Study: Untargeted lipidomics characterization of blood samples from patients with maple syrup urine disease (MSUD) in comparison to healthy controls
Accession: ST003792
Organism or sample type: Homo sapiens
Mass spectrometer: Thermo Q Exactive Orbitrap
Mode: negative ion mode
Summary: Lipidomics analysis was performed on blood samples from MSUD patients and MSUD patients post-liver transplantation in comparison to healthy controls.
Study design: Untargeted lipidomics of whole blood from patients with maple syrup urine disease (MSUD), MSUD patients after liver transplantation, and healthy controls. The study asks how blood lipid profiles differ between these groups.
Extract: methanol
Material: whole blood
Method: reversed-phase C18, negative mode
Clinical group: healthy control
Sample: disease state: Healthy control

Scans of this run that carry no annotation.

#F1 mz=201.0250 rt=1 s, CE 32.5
low abundance: 157.0340, 159.0137
less abundant: 201.0248
abundant: 59.0123

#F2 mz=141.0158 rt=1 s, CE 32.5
abundant: 59.0123

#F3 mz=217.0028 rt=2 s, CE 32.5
low abundance: 132.9804, 186.1152
less abundant: 217.0028
abundant: 59.0123, 174.9917

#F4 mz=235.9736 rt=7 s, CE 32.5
low abundance: 50.9619, 91.0284, 104.0272, 109.8932, 120.0615, 191.9831, 208.9490
abundant: 59.0123

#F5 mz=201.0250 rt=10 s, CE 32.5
low abundance: 157.0344, 159.0138
less abundant: 201.0247
abundant: 59.0123

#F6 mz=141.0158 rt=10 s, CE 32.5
abundant: 59.0123

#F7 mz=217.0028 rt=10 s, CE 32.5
low abundance: 59.0365, 90.9700, 118.9724, 132.9806
less abundant: 217.0021
abundant: 59.0122, 174.9915

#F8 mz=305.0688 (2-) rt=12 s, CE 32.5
low abundance: 58.0281, 87.0548, 97.0391, 100.0025, 105.9950, 146.0444, 153.0660, 160.0063, 167.0453, 169.0612, 175.0167, 185.0558, 197.0557
less abundant: 74.0232, 86.0232, 99.0548, 179.0453, 210.0880, 254.0783
abundant: 128.0339, 143.0450, 272.0886

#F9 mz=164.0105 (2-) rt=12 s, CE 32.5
low abundance: 72.0075, 141.9810, 147.0438, 160.9759, 169.9761, 174.9789, 175.9629, 185.9711, 186.9774, 186.9924, 189.9788, 203.0102, 212.9582, 216.9899, 228.0419, 244.0009, 254.9933, 269.0095, 284.0329
less abundant: 200.9585, 228.9896
abundant: 164.0105

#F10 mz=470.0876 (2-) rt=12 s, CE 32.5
low abundance: 160.0054, 210.0889, 214.0023, 254.0780, 257.0482, 273.0728, 330.0306, 336.0377, 351.0114, 611.1403
less abundant: 91.5674, 128.0340, 143.0450, 272.0891, 283.0242, 291.0829, 301.0356, 310.0360, 649.0940
abundant: 306.0763, 311.0202, 329.0304

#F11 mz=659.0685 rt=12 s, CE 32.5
low abundance: 63.9170, 65.0350, 271.2415, 301.0363, 497.0503, 509.0962, 571.0745, 615.7242, 641.0575
less abundant: 285.0395, 329.0307, 351.0116, 352.0125, 384.9868, 511.0653, 525.0828
abundant: 659.0676

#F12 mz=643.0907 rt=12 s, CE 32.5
low abundance: 92.9264, 198.0252, 285.0381, 311.0197, 375.7021, 396.0729, 410.0144, 509.1011, 539.0750, 599.1060, 625.0880
less abundant: 241.0691, 295.0423, 329.0306, 335.0349, 336.0375, 351.0105, 495.0864
abundant: 267.0477, 269.0630, 313.0526, 643.0901

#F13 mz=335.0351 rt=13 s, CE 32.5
low abundance: 115.0192, 158.0297, 169.9935, 172.0092, 182.0300, 186.0250, 198.0249, 200.0408, 215.0523, 221.0026, 226.0184, 251.9974, 281.0240, 291.0487
less abundant: 140.0191, 188.0406, 209.0410, 254.0132, 309.0555
abundant: 227.0520, 289.0291, 335.0351

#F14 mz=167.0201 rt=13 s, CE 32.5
low abundance: 69.0078, 92.9265, 96.0188, 97.0029, 142.0244
abundant: 124.0138, 167.0200

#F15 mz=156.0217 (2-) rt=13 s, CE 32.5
low abundance: 59.0123, 89.9793, 96.9586, 96.9682, 144.9979, 159.9853, 185.9822, 196.9813, 201.0124, 202.0429, 213.0124, 213.0361, 223.0566, 239.0155, 256.0564, 268.0548
less abundant: 74.0232, 159.0014, 212.0646, 228.0232
abundant: 156.0216, 184.9809

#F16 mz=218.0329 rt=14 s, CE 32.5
abundant: 59.0120, 64.0694, 88.0388, 89.0224, 121.9357, 126.0547, 146.0811, 153.9041, 184.8881

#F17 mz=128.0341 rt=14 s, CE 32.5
low abundance: 82.0284, 84.0437
abundant: 128.0340

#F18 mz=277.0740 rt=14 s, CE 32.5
low abundance: 59.0123, 71.0123, 78.9574, 85.0088, 92.9265, 94.9236, 101.0227, 113.0233, 118.9682, 145.0607, 149.0443, 178.9073, 195.0500, 203.0831
less abundant: 89.0228, 96.9206, 115.0194, 217.0518
abundant: 96.9681, 157.0302, 187.0409, 277.0735

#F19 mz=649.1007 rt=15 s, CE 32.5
low abundance: 60.0457, 75.9237, 116.0148, 184.9507, 199.0832, 376.0061, 428.7994, 514.9781, 523.7661
less abundant: 59.0122, 108.9006, 128.0343, 141.0158, 183.0168, 252.0392, 266.0548, 310.0448
abundant: 92.9265, 94.9236, 116.9711, 342.0164, 344.0328

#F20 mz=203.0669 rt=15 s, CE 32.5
low abundance: 59.0123, 72.0075, 74.0233, 109.0395, 123.0438, 125.0343, 128.0341, 142.0647, 145.0966, 159.0917, 167.0198
less abundant: 116.0492, 127.0499
abundant: 145.0607

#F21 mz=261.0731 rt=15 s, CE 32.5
low abundance: 61.9981, 80.9153, 96.9206, 118.9687, 164.0717, 172.8908, 176.9858, 178.9063, 203.0815
less abundant: 59.0123, 71.0123, 89.0229, 92.9267, 110.8976, 141.0158, 178.9717
abundant: 78.9574, 96.9681, 179.0562

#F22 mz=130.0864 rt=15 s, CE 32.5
less abundant: 88.0389
abundant: 130.0860

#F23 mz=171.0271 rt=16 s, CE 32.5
low abundance: 78.9575, 96.9681
abundant: 89.0229

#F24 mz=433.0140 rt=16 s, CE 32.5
less abundant: 59.0122, 94.9234, 141.0157, 171.0263, 227.0516, 305.0057, 433.0141
abundant: 89.0229, 335.0341, 351.0101

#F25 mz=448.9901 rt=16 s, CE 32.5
low abundance: 59.0122, 63.0003, 88.0391, 94.9235, 118.9679, 141.0162, 171.0265, 209.0397, 227.0520, 269.9903, 325.0332, 366.9859
less abundant: 89.0229, 305.0063
abundant: 351.0108

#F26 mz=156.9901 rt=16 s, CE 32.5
abundant: 59.0123

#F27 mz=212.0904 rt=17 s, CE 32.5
low abundance: 59.0123, 130.0607, 212.0891
less abundant: 88.0389, 114.0546
abundant: 130.0860

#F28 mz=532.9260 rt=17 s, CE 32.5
low abundance: 116.9712, 238.9104
less abundant: 156.9899
abundant: 59.0123, 141.0157

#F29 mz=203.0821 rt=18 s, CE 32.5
low abundance: 123.0441, 189.8568
less abundant: 72.0075, 74.0232, 142.0650, 145.0603, 145.0972, 159.0917
abundant: 59.0123, 116.0492, 203.0815

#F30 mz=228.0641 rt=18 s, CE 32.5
low abundance: 59.0122, 130.0608, 145.0967, 146.0642, 146.1005
less abundant: 88.0388
abundant: 130.0860

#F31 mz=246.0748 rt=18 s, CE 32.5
low abundance: 72.0075, 148.0426, 162.9448, 186.9932, 202.0046
less abundant: 147.0440
abundant: 164.0706

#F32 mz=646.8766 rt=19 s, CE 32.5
low abundance: 51.9431, 132.9450, 141.0154, 163.8044, 195.8565, 352.8618
less abundant: 116.9710, 254.8844
abundant: 59.0123, 156.9898

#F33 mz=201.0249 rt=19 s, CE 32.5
low abundance: 78.9575, 103.0385, 118.9680, 157.0342, 159.0141
less abundant: 201.0246
abundant: 59.0123

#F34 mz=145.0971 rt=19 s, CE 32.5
low abundance: 56.9941, 59.0121, 72.0076, 74.0232, 75.9031, 84.0439, 87.0072, 97.0390, 99.0546, 99.0798, 101.0704, 102.0547, 109.0395, 118.0280, 118.0398, 124.9826, 125.0342
less abundant: 127.0499, 128.0338
abundant: 145.0970

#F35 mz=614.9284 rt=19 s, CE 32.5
low abundance: 116.9711, 156.9899, 222.9365, 223.0193, 320.9147
abundant: 59.0122, 141.0156

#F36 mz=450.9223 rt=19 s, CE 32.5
low abundance: 116.9710
abundant: 59.0122, 156.9897

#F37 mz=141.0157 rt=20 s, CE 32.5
abundant: 59.0123

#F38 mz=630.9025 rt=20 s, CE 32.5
low abundance: 116.9710, 141.0527, 238.9103, 238.9937, 336.8884
abundant: 59.0123, 141.0156, 156.9897

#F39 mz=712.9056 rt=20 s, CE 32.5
low abundance: 116.9707, 144.1612, 222.9362, 223.0195, 238.9949, 320.9981
less abundant: 59.0123, 156.9898
abundant: 141.0156

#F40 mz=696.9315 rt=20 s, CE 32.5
low abundance: 156.9895, 222.9358, 304.9418, 305.0240
less abundant: 59.0122, 223.0194
abundant: 141.0156

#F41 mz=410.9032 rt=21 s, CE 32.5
low abundance: 91.8969, 122.1129, 156.9900, 168.9507, 299.8898, 329.7179
less abundant: 132.9450, 141.0155
abundant: 59.0123, 116.9711

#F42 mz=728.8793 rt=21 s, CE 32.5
low abundance: 159.0152, 678.4543
abundant: 59.0123, 141.0156, 156.9901

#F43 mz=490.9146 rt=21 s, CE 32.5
low abundance: 89.9427, 137.1752, 152.0005, 199.2559, 391.7784
less abundant: 131.0814, 213.0858
abundant: 59.0123, 141.0157, 156.9896

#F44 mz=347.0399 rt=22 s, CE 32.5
low abundance: 52.0437, 58.0682, 59.0124, 92.9274, 117.8606, 143.8443, 211.0012
less abundant: 135.0300, 347.0395
abundant: 78.9575, 96.9680

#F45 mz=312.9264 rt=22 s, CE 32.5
low abundance: 91.0206, 267.0476, 272.0265, 295.0458
less abundant: 241.0682
abundant: 59.0122, 116.9710

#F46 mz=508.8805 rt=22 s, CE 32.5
low abundance: 85.8791, 128.9146, 337.1742, 358.1452, 385.0836
less abundant: 121.0599, 141.0158, 194.1934, 400.0918
abundant: 59.0122, 116.9711, 132.9452

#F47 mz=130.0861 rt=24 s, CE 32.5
low abundance: 65.0129, 79.9268, 88.0389, 103.0292
abundant: 130.0860

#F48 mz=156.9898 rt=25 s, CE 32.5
abundant: 59.0123

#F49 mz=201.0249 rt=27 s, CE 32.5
low abundance: 157.0346, 159.0138
less abundant: 201.0247
abundant: 59.0123

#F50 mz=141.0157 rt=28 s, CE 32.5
abundant: 59.0123

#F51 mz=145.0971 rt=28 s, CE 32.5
low abundance: 59.0122, 64.0009, 74.0229, 84.0438, 87.0071, 99.0802, 109.0394, 110.1122, 118.0398, 127.0497, 128.0340
abundant: 145.0970

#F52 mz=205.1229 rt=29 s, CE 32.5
abundant: 159.1165, 162.8920, 165.7954

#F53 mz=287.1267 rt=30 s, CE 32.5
low abundance: 56.0864, 57.9497, 59.8926
less abundant: 59.0122, 63.9079, 122.9924, 205.1224, 287.1252
abundant: 159.1169

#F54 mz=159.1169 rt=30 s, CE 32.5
low abundance: 61.0165, 73.0277, 99.9243, 106.0396, 114.9482, 116.9198, 132.0550
less abundant: 100.9320, 116.9270
abundant: 59.0123, 115.9193, 143.0854, 159.1166

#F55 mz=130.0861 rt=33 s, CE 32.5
low abundance: 65.0129, 74.9717, 88.0388, 89.0131, 103.0286
abundant: 130.0860

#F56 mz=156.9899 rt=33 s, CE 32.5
abundant: 59.0123

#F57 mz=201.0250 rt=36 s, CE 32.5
low abundance: 157.0348, 159.0139
less abundant: 201.0248
abundant: 59.0123

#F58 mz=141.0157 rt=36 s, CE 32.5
abundant: 59.0123

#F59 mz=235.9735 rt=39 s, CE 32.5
low abundance: 191.9829, 208.9500, 235.9723
abundant: 59.0123

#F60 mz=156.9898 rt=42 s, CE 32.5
low abundance: 130.0395
abundant: 59.0123

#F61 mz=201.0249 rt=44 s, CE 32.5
low abundance: 157.0345, 159.0137
less abundant: 201.0249
abundant: 59.0123

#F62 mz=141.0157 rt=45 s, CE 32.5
abundant: 59.0123

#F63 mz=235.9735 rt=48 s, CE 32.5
low abundance: 60.0157, 91.0284, 191.9829, 208.9496, 235.9756
abundant: 59.0122
